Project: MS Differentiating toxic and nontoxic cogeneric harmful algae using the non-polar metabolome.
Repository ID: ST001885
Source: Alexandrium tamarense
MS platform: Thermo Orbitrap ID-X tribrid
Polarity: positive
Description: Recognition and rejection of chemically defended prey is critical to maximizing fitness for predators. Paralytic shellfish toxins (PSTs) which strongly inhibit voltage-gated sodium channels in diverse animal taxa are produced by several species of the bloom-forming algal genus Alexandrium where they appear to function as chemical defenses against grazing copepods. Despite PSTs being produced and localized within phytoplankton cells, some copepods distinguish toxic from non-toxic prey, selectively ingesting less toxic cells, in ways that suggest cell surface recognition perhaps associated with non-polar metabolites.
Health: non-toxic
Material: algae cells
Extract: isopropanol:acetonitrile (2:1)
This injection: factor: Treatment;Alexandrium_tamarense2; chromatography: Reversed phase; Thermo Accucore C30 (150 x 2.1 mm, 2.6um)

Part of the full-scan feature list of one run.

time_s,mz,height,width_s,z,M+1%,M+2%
242,543.441,1.3e6,4,1,32,-
242,842.651,1.1e6,3,1,50,-
243,606.509,1.3e6,5,1,53,-
243,656.525,1.0e6,4,1,52,-
243,575.503,1.0e6,4,1,34,-
243,590.478,6.8e5,4,1,55,-
243,749.518,6.1e5,4,-,-,-
243,675.534,2.4e6,3,1,33,-
243,658.508,1.5e6,4,1,57,-
243,656.582,1.4e6,8,1,44,-
243,808.651,1.1e6,4,1,56,-
243,631.491,1.0e6,9,-,-,-
243,913.586,9.9e5,3,1,48,-
243,760.557,7.7e5,7,1,36,-
243,754.583,6.1e5,3,1,38,-
244,852.635,1.2e6,5,1,69,21
244,640.494,5.9e5,5,-,-,-
245,654.567,3.2e6,7,1,45,9
245,752.604,2.0e6,4,1,47,13
245,1641.631,5.8e5,3,1,77,-
246,760.609,5.1e6,4,1,50,17
246,817.510,2.8e6,5,1,38,-
246,609.509,2.1e6,7,1,44,13
246,604.494,1.9e6,4,1,37,-
246,815.554,1.7e6,5,1,20,-
246,1194.818,1.5e6,4,1,78,36
246,1641.129,1.5e6,4,1,135,65
246,1607.077,1.2e6,4,1,81,42
246,591.498,8.3e5,7,1,43,-
246,1624.103,8.2e5,4,1,98,66
246,841.589,6.3e5,4,1,46,24
247,674.536,2.9e6,4,1,37,7
247,924.692,1.3e6,7,1,68,19
247,669.488,1.1e6,4,1,46,-
247,804.616,9.6e5,4,-,-,-
247,834.666,6.3e5,3,1,48,-
247,626.536,3.8e6,6,1,44,9
247,687.499,2.9e6,4,1,53,14
247,696.614,1.0e6,7,1,58,-
247,359.258,8.1e5,4,1,32,-
248,1499.046,1.7e6,3,1,92,55
248,731.536,1.4e6,5,1,60,-
248,451.462,8.6e5,4,1,30,-
248,1395.971,7.5e5,4,1,96,50
248,794.578,3.8e6,4,-,-,-
248,752.544,1.4e6,4,1,45,10
248,385.274,7.4e5,4,1,27,-
249,588.499,1.9e6,4,1,44,13
249,692.525,5.6e5,4,1,49,-
249,632.516,1.8e6,9,-,-,-
249,780.562,1.4e6,4,1,47,14
249,613.483,1.2e6,4,1,44,-
249,570.488,8.3e5,4,1,52,-
249,652.551,6.2e5,7,1,52,-
249,725.454,5.9e5,5,1,64,-
250,778.547,1.4e6,4,1,50,-
250,1482.064,6.3e5,3,1,93,-
250,1321.955,5.8e5,3,1,88,33
251,800.529,1.0e6,4,1,52,-
251,700.551,9.2e5,7,1,46,-
252,930.645,4.9e6,4,1,64,19
252,628.494,2.3e6,5,1,43,-
252,764.625,1.2e6,3,1,66,-
252,790.538,1.1e6,4,1,48,19
252,1000.724,3.5e6,4,1,68,30
252,425.447,3.0e6,4,1,32,-
252,958.677,2.9e6,4,1,73,20
252,1014.739,2.5e6,4,1,64,22
252,512.551,1.2e6,4,1,31,-
252,935.601,8.7e5,3,1,73,20
252,526.567,7.5e5,4,1,39,-
252,826.619,6.9e5,9,1,57,-
252,820.594,5.8e5,4,1,66,-
253,602.478,1.2e6,5,1,42,-
253,780.596,9.2e5,4,1,50,-
253,766.583,1.5e6,5,1,36,-
254,635.465,2.9e6,8,1,49,10
254,658.541,1.9e6,8,1,52,13
254,764.544,1.7e6,5,1,47,-
254,558.488,7.5e5,4,1,48,-
255,576.499,2.1e6,4,1,37,-
255,1297.956,9.3e5,4,1,72,38
255,636.520,6.8e5,6,1,52,-
255,790.641,6.6e5,3,-,-,-
256,632.525,1.4e6,6,-,-,-
256,285.242,5.7e5,4,1,29,-
256,335.258,2.8e6,5,1,20,-
256,714.588,2.8e6,5,1,42,12
256,645.488,2.7e6,3,1,38,11
256,587.467,1.3e6,4,-,-,-
256,569.457,6.2e5,4,1,39,-
257,663.499,5.4e6,4,1,51,11
257,609.449,2.7e6,5,1,54,-
257,802.619,2.5e6,5,1,59,22
257,784.630,1.7e6,5,1,57,17
257,775.533,5.4e6,4,1,43,12
257,1347.971,3.3e6,4,1,97,45
257,707.536,2.2e6,6,1,46,-
257,1271.940,1.3e6,4,1,91,64
257,798.609,1.1e6,4,1,48,-
257,924.693,1.0e6,6,1,68,-
257,633.528,6.4e5,4,-,-,-
258,701.454,1.4e6,6,1,50,-
258,919.558,8.2e5,5,1,69,25
258,688.490,7.9e5,5,-,-,-
258,778.560,7.5e5,4,1,33,-
258,753.468,7.5e5,6,1,45,-
258,1439.028,6.5e5,3,-,-,-
258,970.683,5.4e6,4,1,59,23
258,768.635,3.0e6,4,1,55,17
258,690.507,2.2e6,5,1,46,11
258,810.573,1.7e6,4,1,40,18
258,827.599,1.1e6,4,1,52,-
258,975.638,8.6e5,4,1,61,-
259,1352.041,8.3e5,3,1,96,45
260,651.567,1.3e6,6,1,47,-
260,694.505,1.1e6,4,-,-,-
260,602.514,1.1e6,4,1,40,-
260,946.677,7.1e5,4,1,59,30
261,717.581,6.5e5,4,1,58,-
261,578.514,5.7e5,8,-,-,-
261,675.571,1.3e6,4,1,37,-
261,633.524,1.2e6,3,1,31,-
261,1398.991,5.9e5,3,1,45,-
262,828.635,2.8e6,4,1,56,15
262,588.466,2.7e6,4,1,36,-
262,720.599,6.3e5,3,1,48,-
262,562.483,6.3e5,4,-,-,-
262,636.556,6.2e5,2,1,36,-
263,757.552,3.9e6,4,1,49,-
263,1402.056,8.6e5,3,1,106,60
263,803.484,6.7e5,6,-,-,-
263,815.638,5.5e5,4,-,-,-
263,713.514,3.8e6,6,1,62,-
263,706.541,2.1e6,4,1,47,-
263,762.573,9.5e5,5,1,47,-
263,718.541,7.5e5,4,1,56,-
263,786.603,6.0e5,4,1,43,-
263,579.510,5.9e5,5,-,-,-
264,385.274,3.7e6,5,1,34,-
264,1448.003,3.0e6,4,1,93,58
264,695.504,1.6e6,4,1,68,16
264,715.566,1.5e6,4,1,46,-
264,800.619,1.1e6,4,1,38,-
264,1443.048,9.7e5,3,1,102,86
264,677.583,8.1e5,4,1,49,-
264,894.682,3.7e6,4,1,67,22
264,751.470,1.8e6,8,1,42,16
264,173.448,8.8e5,6,-,-,-
264,814.635,8.5e5,7,-,-,-
264,698.539,6.0e5,6,-,-,-
264,740.544,5.6e5,4,-,-,-
264,746.614,5.5e5,3,-,-,-
265,1297.956,1.9e6,6,1,126,59
265,844.666,6.7e5,3,1,39,-
265,1002.739,4.6e6,4,1,64,20
265,614.481,2.0e6,4,1,42,-
265,1325.003,1.8e6,4,1,92,40
265,592.650,1.0e6,4,1,35,-
265,745.558,6.7e5,5,1,35,-
266,563.467,3.7e6,6,1,39,11
266,960.692,3.1e6,4,1,63,15
266,1016.755,3.0e6,4,1,70,33
266,761.677,2.0e6,5,1,43,14
266,605.525,1.7e6,10,1,48,-
266,677.619,1.5e6,3,1,30,-
266,1303.021,1.2e6,4,1,116,51
266,546.460,1.1e6,3,1,30,-
266,594.509,1.1e6,5,1,51,-
266,635.572,1.0e6,4,1,42,-
266,335.258,7.0e5,6,1,30,-
266,965.600,6.6e5,5,1,65,-
266,540.535,6.1e5,7,1,33,-
266,650.583,5.9e5,6,-,-,-
266,701.586,5.7e5,3,1,61,-
267,608.525,3.0e6,6,1,33,-
267,545.456,3.0e6,6,1,36,12
267,664.587,7.6e5,4,1,53,-
267,691.635,6.2e5,4,-,-,-
267,1072.699,1.0e6,4,1,85,-
267,569.435,9.6e5,4,1,51,-
268,1147.909,3.7e6,4,1,86,30
268,733.645,1.7e6,5,-,-,-
268,1174.956,1.6e6,4,1,76,34
268,1180.021,1.6e6,3,1,97,42
268,627.507,6.4e5,4,-,-,-
268,766.559,4.5e6,7,1,45,7
268,734.649,1.3e6,4,-,-,-
268,369.352,1.2e6,7,1,25,-
268,626.536,9.7e5,5,1,38,-
268,601.423,8.5e5,5,1,46,-
268,577.519,7.3e5,4,1,39,-
268,1202.003,6.6e5,4,1,77,47
268,679.562,6.5e5,4,1,43,-
268,554.493,6.1e5,2,-,-,-
268,956.661,6.1e5,5,1,79,-
269,825.549,5.0e6,3,1,46,14
269,771.573,2.0e6,4,1,42,15
269,681.528,1.2e6,3,-,-,-
269,896.640,1.1e6,7,1,73,-
269,603.535,1.1e6,3,1,41,-
269,775.549,1.1e6,4,1,32,-
269,289.216,9.0e5,6,-,-,-
269,912.635,8.6e5,4,1,62,21
269,898.619,6.9e5,3,1,41,-
269,631.491,6.4e5,2,-,-,-
269,566.478,5.7e5,4,1,37,-
269,749.533,5.6e5,6,-,-,-
269,705.578,5.6e5,4,1,55,-
269,661.480,5.1e6,3,1,41,-
269,846.609,2.0e6,4,1,56,21
269,851.564,1.5e6,3,1,48,-
269,1098.715,1.2e6,6,1,65,-
269,797.531,1.0e6,3,1,44,-
269,639.498,8.4e5,3,-,-,-
269,684.556,6.5e5,3,1,57,-
269,685.480,6.5e5,3,1,49,-
269,1171.909,6.3e5,6,1,74,-
270,606.509,2.4e6,3,1,33,-
270,592.494,1.4e6,4,1,34,-
270,611.465,1.3e6,3,1,36,-
270,1197.924,1.1e6,4,1,96,-
270,694.541,1.0e6,4,1,44,-
270,597.449,7.2e5,3,-,-,-
270,922.677,1.4e6,4,1,54,-
270,1224.971,1.3e6,3,1,83,-
270,1273.956,6.6e5,3,1,84,-
271,668.525,2.7e6,6,1,36,-
271,569.456,1.0e6,6,-,-,-
272,850.617,4.2e6,5,-,-,-
272,1221.924,3.9e6,4,1,69,28
272,651.439,2.6e6,6,1,43,14
272,587.467,1.1e6,4,1,50,-
272,725.518,1.1e6,6,1,44,-
272,687.496,8.8e5,4,1,26,-
272,631.540,1.7e6,7,1,54,-
272,570.460,6.8e5,3,-,-,-
273,1242.984,1.5e6,4,1,79,43
273,313.274,1.1e6,4,-,-,-
273,660.547,1.0e6,8,-,-,-
273,173.448,8.4e5,9,-,-,-
273,640.530,8.2e5,6,-,-,-
273,780.577,6.8e5,4,1,58,-
273,1216.969,6.6e5,4,1,63,-
273,595.472,4.9e6,4,1,49,10
273,720.562,4.8e6,4,1,49,8
273,750.586,2.8e6,6,1,45,-
273,311.237,1.2e6,5,-,-,-
273,1363.060,1.0e6,4,1,112,48
273,482.457,7.6e5,4,1,38,-
273,849.592,6.7e5,3,-,-,-
273,676.572,6.5e5,5,-,-,-
273,674.516,6.4e5,7,-,-,-
274,972.692,1.7e6,4,1,59,19
274,851.620,1.6e6,6,1,42,-
274,848.588,7.0e5,4,-,-,-
274,618.509,5.7e5,9,-,-,-
275,756.598,1.0e6,4,1,66,66
275,424.451,8.8e5,4,1,23,-
275,703.452,6.2e5,8,-,-,-
275,790.559,5.7e5,4,1,52,-
276,339.289,8.3e5,4,1,22,-
276,1000.724,6.4e5,4,1,71,-
277,610.184,2.2e6,4,1,32,33
277,717.651,1.0e6,5,1,64,-
277,774.609,1.1e6,5,1,45,-
277,578.514,5.8e5,4,1,37,-
278,754.619,4.9e6,5,1,54,11
278,1129.685,4.3e6,6,1,71,34
278,661.480,2.0e6,7,1,51,11
278,684.556,1.5e6,5,1,46,11
278,830.593,8.3e5,5,1,52,-
278,780.635,7.2e5,7,1,53,21
278,800.661,6.7e5,6,1,47,-
279,756.556,3.1e6,5,1,54,16
279,784.588,6.6e5,4,1,71,15
280,806.614,2.0e6,5,1,48,15
280,762.624,1.2e6,5,1,44,12
280,797.589,7.4e5,4,1,60,-
280,759.567,5.8e5,4,1,48,-
280,811.570,5.5e5,5,1,45,-
280,1004.755,2.1e6,4,1,63,26
280,1018.771,1.3e6,4,1,49,22
280,478.389,1.3e6,10,-,-,-
280,962.708,1.3e6,4,1,80,27
280,660.556,9.9e5,5,1,43,-
280,914.651,6.2e5,8,1,78,-
281,934.677,2.0e6,5,1,56,-
281,986.708,1.7e6,6,1,73,29
281,1042.771,1.4e6,6,1,70,20
281,436.342,1.3e6,12,1,32,-
281,492.405,6.2e5,14,-,-,-
281,1028.755,2.1e6,6,1,78,28
281,637.480,1.8e6,5,1,43,12
282,958.677,2.9e6,6,1,65,22
282,550.629,2.6e6,4,1,47,7
282,707.703,7.0e5,6,1,45,-
282,649.588,6.1e5,4,1,41,-
283,586.519,4.6e6,4,1,37,8
283,626.512,2.6e6,4,1,36,9
283,1138.956,7.5e5,3,-,-,-
283,495.441,9.9e5,4,1,39,-
283,949.605,8.8e5,4,1,63,27
284,1054.653,4.8e6,6,1,70,27
284,530.478,1.8e6,3,1,40,-
284,749.677,1.5e6,6,1,52,15
284,392.288,7.2e5,15,-,-,-
285,602.481,1.4e6,5,1,37,-
285,987.904,7.8e5,3,1,64,23
285,780.575,2.7e6,5,1,42,9
285,775.693,1.8e6,6,1,50,12
285,475.460,1.3e6,5,1,32,-
285,689.586,8.7e5,3,1,35,-
285,647.539,7.4e5,4,1,41,-
286,1123.909,1.2e6,3,1,75,32
286,526.567,1.1e6,6,1,40,-
286,1063.935,7.0e5,4,-,-,-
286,1139.966,5.8e5,3,1,63,31
287,1117.985,3.3e6,3,1,76,31
287,498.536,3.0e6,5,1,32,6
287,1041.954,2.6e6,4,1,78,28
287,843.755,1.8e6,5,1,64,16
287,993.053,7.7e5,4,1,61,-
287,1352.003,6.3e5,4,-,-,-
287,830.651,6.3e5,5,1,69,-
287,716.583,5.8e5,4,1,37,-
288,772.594,3.2e6,4,1,41,12
288,589.483,3.0e6,5,1,49,9
288,665.514,2.1e6,4,1,42,11
288,688.551,1.9e6,4,1,52,11
288,337.274,1.0e6,5,1,28,-
288,1353.006,8.8e5,3,1,49,-
288,497.515,8.7e5,5,-,-,-
288,777.549,7.2e5,5,1,56,-
288,693.507,5.8e5,4,1,34,-
288,806.591,4.5e6,5,1,49,14
288,634.541,2.8e6,5,1,34,10
288,1199.940,2.5e6,5,1,83,37
288,571.472,2.2e6,4,1,42,-
288,1275.972,2.1e6,4,1,93,49
288,313.274,9.3e5,5,1,17,-
288,898.656,8.4e5,7,1,66,-
288,647.504,8.0e5,4,1,44,-
288,703.470,7.9e5,4,1,46,-
288,1064.939,7.1e5,4,1,53,-
288,709.552,6.1e5,6,-,-,-
289,721.646,7.4e5,4,1,32,-
289,618.509,1.1e6,4,1,39,-
289,998.708,6.4e5,4,-,-,-
290,479.494,5.2e6,5,1,33,6
290,566.598,2.0e6,5,1,42,-
290,1268.956,1.4e6,4,1,95,49
290,580.614,1.3e6,5,1,44,-
290,524.551,6.2e5,4,1,21,-
290,1301.987,5.9e5,4,1,99,48
290,747.662,4.0e6,5,1,46,15
290,1225.956,1.6e6,4,1,108,38
290,1344.987,1.6e6,4,1,97,41
290,1273.911,7.3e5,4,1,63,37
291,1141.940,1.6e6,4,1,98,44
291,840.587,1.1e6,5,1,44,-
291,173.449,5.9e5,4,-,-,-
291,1370.958,4.8e6,4,1,81,50
291,736.543,4.2e6,5,1,47,12
291,1294.972,2.7e6,4,1,95,44
291,707.491,1.7e6,5,-,-,-
291,615.498,1.6e6,5,1,39,-
291,1299.927,1.1e6,4,1,108,49
291,1102.849,1.0e6,4,1,62,27
291,722.527,7.8e5,5,1,59,19
291,597.488,7.5e5,6,-,-,-
291,1398.989,7.2e5,4,1,90,43
291,935.680,7.1e5,4,1,36,-
291,721.507,5.9e5,5,1,52,-
292,685.436,2.1e6,5,1,49,11
292,1251.971,1.4e6,4,1,86,48
292,791.549,7.5e5,4,1,37,-
292,792.606,5.9e5,6,1,73,-
293,660.556,2.0e6,6,1,45,12
293,962.708,6.6e5,4,1,86,37
293,702.567,5.6e5,5,-,-,-
293,813.585,1.2e6,4,1,53,13
293,934.677,9.9e5,5,-,-,-
294,763.527,1.3e6,4,1,55,19
294,786.603,1.1e6,4,1,51,22
294,1004.755,1.1e6,4,1,65,23
294,1018.771,8.8e5,5,1,67,19
295,1030.771,2.5e6,7,1,73,26
295,732.556,1.7e6,5,1,49,14
295,705.651,7.1e5,4,1,67,20
296,988.724,1.6e6,7,1,66,23
296,1044.786,1.5e6,7,1,79,27
296,287.201,9.0e5,5,1,23,-
296,630.546,7.2e5,4,-,-,-
296,492.405,6.6e5,22,-,-,-
296,478.389,1.6e6,17,-,-,-
296,731.666,7.7e5,4,1,50,13
296,964.666,6.9e5,17,-,-,-
296,565.423,6.7e5,4,1,45,-
296,965.648,6.1e5,5,1,67,21
